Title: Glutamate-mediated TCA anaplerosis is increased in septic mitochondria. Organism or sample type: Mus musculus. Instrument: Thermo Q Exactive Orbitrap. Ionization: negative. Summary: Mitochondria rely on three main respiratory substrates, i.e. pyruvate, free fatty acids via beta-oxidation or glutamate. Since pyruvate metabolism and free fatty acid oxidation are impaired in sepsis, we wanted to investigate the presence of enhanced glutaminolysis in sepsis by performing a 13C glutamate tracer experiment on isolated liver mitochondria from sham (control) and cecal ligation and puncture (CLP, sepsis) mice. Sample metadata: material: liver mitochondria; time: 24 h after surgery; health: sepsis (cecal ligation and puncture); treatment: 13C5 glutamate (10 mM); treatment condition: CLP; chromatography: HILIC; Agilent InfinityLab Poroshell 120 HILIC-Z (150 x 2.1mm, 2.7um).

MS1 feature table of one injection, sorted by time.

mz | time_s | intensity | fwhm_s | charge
275.089 | 826 | 1.8e6 | 12 | 1
280.106 | 826 | 2.0e5 | 10 | -
243.063 | 827 | 7.1e5 | 9 | -
114.056 | 827 | 3.0e5 | 219 | -
119.035 | 827 | 2.6e5 | 10 | -
189.566 | 827 | 7.7e5 | 10 | -
112.986 | 828 | 1.8e6 | 18 | -
228.197 | 829 | 9.1e5 | 10 | -
357.128 | 829 | 2.3e5 | 21 | 1
825.222 | 830 | 4.4e5 | 10 | 1
499.087 | 830 | 4.0e5 | 20 | -
423.101 | 831 | 4.2e6 | 18 | 1
151.063 | 831 | 2.7e5 | 6 | -
445.083 | 832 | 5.3e5 | 19 | -
135.012 | 834 | 4.4e5 | 8 | -
161.890 | 834 | 1.9e5 | 22 | -
164.889 | 835 | 2.7e5 | 26 | -
214.182 | 835 | 2.8e6 | 33 | -
151.063 | 835 | 3.1e5 | 9 | -
119.035 | 836 | 3.3e5 | 15 | -
423.163 | 836 | 3.0e5 | 11 | 1
127.040 | 836 | 2.1e5 | 27 | -
158.891 | 836 | 1.9e5 | 19 | -
228.198 | 838 | 1.1e6 | 38 | -
162.889 | 838 | 1.9e5 | 23 | -
521.069 | 838 | 3.4e5 | 18 | -
379.150 | 839 | 3.6e5 | 11 | -
439.066 | 840 | 1.2e6 | 11 | 1
819.205 | 840 | 2.7e5 | 13 | 1
841.186 | 840 | 2.2e5 | 12 | 1
421.077 | 840 | 2.0e5 | 11 | 1
217.004 | 842 | 1.4e6 | 20 | -
189.009 | 842 | 2.3e5 | 14 | -
379.127 | 842 | 2.0e5 | 5 | -
190.055 | 842 | 2.5e6 | 9 | 1
399.048 | 843 | 1.0e6 | 9 | 1
145.087 | 845 | 1.8e6 | 28 | 1
147.030 | 845 | 2.4e5 | 4 | -
437.188 | 846 | 2.1e5 | 18 | -
133.015 | 847 | 3.5e6 | 4 | -
151.063 | 847 | 3.0e5 | 4 | -
432.060 | 847 | 4.5e5 | 11 | 1
161.046 | 847 | 4.4e5 | 19 | -
227.091 | 847 | 2.2e5 | 28 | -
344.184 | 847 | 2.2e5 | 11 | -
96.960 | 848 | 3.4e6 | 2 | -
473.165 | 848 | 2.0e5 | 12 | -
96.960 | 849 | 3.3e6 | 2 | -
433.057 | 849 | 1.0e6 | 13 | 1
119.017 | 851 | 2.2e5 | 8 | -
96.960 | 851 | 4.1e6 | 6 | -
137.028 | 851 | 3.6e6 | 9 | -
127.015 | 851 | 1.2e6 | 202 | -
75.009 | 851 | 1.1e6 | 87 | -
134.048 | 851 | 8.3e5 | 261 | -
131.035 | 851 | 6.9e5 | 25 | -
115.004 | 851 | 6.4e5 | 9 | -
169.049 | 851 | 5.7e5 | 58 | -
151.063 | 851 | 3.1e5 | 9 | -
94.981 | 851 | 2.9e5 | 85 | -
119.035 | 851 | 2.8e5 | 5 | -
237.000 | 851 | 2.3e5 | 9 | -
223.021 | 852 | 1.7e6 | 185 | -
129.020 | 855 | 1.5e6 | 10 | 1
89.025 | 855 | 1.2e6 | 223 | -
85.030 | 855 | 5.6e5 | 11 | -
119.035 | 855 | 3.0e5 | 5 | -
263.013 | 857 | 3.0e5 | 67 | -
152.047 | 858 | 8.0e5 | 9 | -
147.030 | 858 | 5.0e5 | 17 | -
279.099 | 859 | 2.7e6 | 11 | 1
214.182 | 861 | 2.8e6 | 17 | -
122.025 | 861 | 1.2e6 | 255 | -
127.002 | 861 | 8.7e5 | 198 | -
305.024 | 861 | 5.6e5 | 183 | -
316.189 | 861 | 2.1e5 | 11 | -
185.044 | 862 | 8.9e5 | 182 | 1
119.035 | 862 | 3.1e5 | 5 | -
320.162 | 863 | 2.2e5 | 10 | 1
246.982 | 864 | 3.2e5 | 69 | -
139.007 | 866 | 4.0e5 | 14 | -
181.010 | 866 | 5.9e5 | 169 | -
161.082 | 866 | 4.0e5 | 22 | -
156.991 | 866 | 2.1e5 | 192 | -
99.009 | 867 | 3.3e5 | 260 | -
119.035 | 867 | 2.8e5 | 4 | -
341.110 | 867 | 2.1e5 | 84 | -
151.063 | 867 | 3.1e5 | 7 | -
224.024 | 867 | 2.5e5 | 13 | -
565.050 | 870 | 1.1e6 | 9 | -
587.031 | 870 | 3.3e5 | 10 | 1
151.063 | 870 | 2.5e5 | 5 | -
344.220 | 871 | 2.0e5 | 19 | 1
293.115 | 872 | 2.5e6 | 10 | 1
188.057 | 872 | 2.3e6 | 3 | -
315.097 | 872 | 6.4e5 | 9 | 1
261.089 | 872 | 5.7e5 | 9 | -
301.082 | 872 | 4.8e5 | 10 | 1
293.152 | 873 | 4.2e6 | 4 | -
164.072 | 873 | 2.0e5 | 13 | -
346.057 | 874 | 2.8e5 | 10 | -
133.052 | 874 | 1.9e5 | 11 | -
193.074 | 875 | 7.9e5 | 8 | -
128.036 | 875 | 5.9e5 | 11 | 1
210.039 | 875 | 5.1e5 | 8 | 1
144.067 | 875 | 4.2e5 | 16 | 1
189.060 | 875 | 3.0e5 | 7 | -
119.035 | 875 | 2.7e5 | 9 | -
293.152 | 875 | 4.5e6 | 6 | 1
318.110 | 875 | 2.8e5 | 8 | 1
302.152 | 876 | 6.5e5 | 12 | 1
315.134 | 876 | 5.2e5 | 11 | -
375.155 | 876 | 4.0e5 | 10 | -
606.076 | 876 | 1.1e6 | 8 | 1
628.057 | 876 | 2.2e5 | 10 | 1
151.063 | 878 | 2.5e5 | 5 | -
94.030 | 878 | 1.3e6 | 80 | -
145.051 | 878 | 1.1e6 | 9 | 1
167.033 | 878 | 6.2e5 | 11 | 1
151.063 | 879 | 2.4e5 | 3 | -
166.997 | 881 | 2.9e5 | 5 | -
205.074 | 884 | 8.1e5 | 8 | -
119.035 | 885 | 2.7e5 | 5 | -
150.031 | 886 | 3.0e6 | 8 | -
105.038 | 886 | 1.2e6 | 14 | -
172.013 | 887 | 7.5e5 | 8 | -
254.017 | 887 | 2.7e5 | 8 | -
298.132 | 888 | 4.0e5 | 10 | -
488.238 | 888 | 2.2e5 | 12 | 1
293.115 | 888 | 3.0e6 | 11 | 1
145.015 | 890 | 1.8e6 | 17 | 1
101.025 | 890 | 1.3e6 | 216 | -
119.035 | 890 | 2.4e5 | 7 | -
166.997 | 891 | 4.5e5 | 9 | -
119.035 | 894 | 2.5e5 | 3 | -
332.126 | 896 | 2.0e5 | 8 | -
186.114 | 896 | 3.8e5 | 33 | 1
119.035 | 899 | 2.9e5 | 6 | -
261.129 | 901 | 2.8e6 | 17 | 1
374.158 | 903 | 3.8e5 | 9 | 1
245.079 | 904 | 3.3e5 | 8 | -
119.035 | 904 | 2.3e5 | 3 | -
307.167 | 905 | 2.6e5 | 16 | -
151.063 | 906 | 2.0e5 | 4 | -
103.040 | 906 | 4.6e6 | 3 | -
148.041 | 906 | 5.3e5 | 259 | -
259.094 | 907 | 8.2e5 | 8 | 1
282.949 | 908 | 3.5e5 | 70 | -
119.035 | 908 | 2.5e5 | 8 | -
170.992 | 908 | 2.1e5 | 28 | -
88.988 | 910 | 6.9e5 | 23 | -
216.910 | 911 | 1.0e6 | 27 | -
336.860 | 911 | 3.0e5 | 26 | -
178.964 | 912 | 4.6e5 | 39 | -
194.928 | 912 | 3.0e5 | 21 | -
103.040 | 912 | 4.7e6 | 2 | -
238.892 | 912 | 3.0e5 | 32 | -
344.220 | 912 | 2.6e5 | 17 | 1
200.946 | 913 | 1.1e6 | 67 | -
118.942 | 913 | 4.6e5 | 32 | -
260.874 | 913 | 3.8e5 | 39 | -
358.842 | 913 | 2.1e5 | 30 | -
119.035 | 915 | 2.5e5 | 3 | -
214.182 | 916 | 3.1e6 | 65 | -
131.072 | 916 | 1.1e6 | 21 | 1
205.036 | 916 | 3.0e5 | 20 | -
151.063 | 916 | 2.1e5 | 21 | -
148.953 | 917 | 3.1e6 | 4 | -
75.009 | 917 | 1.1e6 | 177 | -
115.040 | 917 | 7.6e5 | 78 | -
382.102 | 917 | 3.6e5 | 8 | 1
119.035 | 917 | 2.8e5 | 3 | -
345.144 | 919 | 3.9e5 | 14 | 1
296.185 | 919 | 2.2e5 | 135 | 1
113.022 | 921 | 9.7e5 | 184 | 1
332.126 | 921 | 7.0e5 | 9 | 1
99.007 | 921 | 3.9e5 | 178 | -
119.035 | 922 | 2.6e5 | 6 | -
265.084 | 924 | 6.7e5 | 10 | 1
144.046 | 926 | 2.2e5 | 27 | -
318.110 | 927 | 4.0e5 | 9 | 1
201.026 | 928 | 1.2e6 | 230 | -
119.035 | 928 | 2.4e5 | 5 | -
181.049 | 929 | 1.9e5 | 11 | -
159.067 | 931 | 4.1e5 | 14 | -
119.035 | 931 | 2.7e5 | 4 | -
148.953 | 932 | 4.3e6 | 11 | 1
280.160 | 932 | 1.3e6 | 34 | 1
357.090 | 932 | 4.8e5 | 11 | 1
103.040 | 933 | 4.4e6 | 5 | -
558.066 | 933 | 1.0e6 | 10 | 1
580.048 | 933 | 2.7e5 | 11 | 1
214.182 | 937 | 2.5e6 | 6 | -
379.137 | 937 | 6.3e5 | 10 | 1
560.001 | 937 | 2.5e5 | 15 | -
581.983 | 937 | 1.9e5 | 15 | -
462.033 | 938 | 9.4e5 | 14 | 1
538.019 | 938 | 2.8e5 | 11 | -
224.130 | 938 | 1.9e5 | 27 | -
145.087 | 940 | 3.0e6 | 12 | -
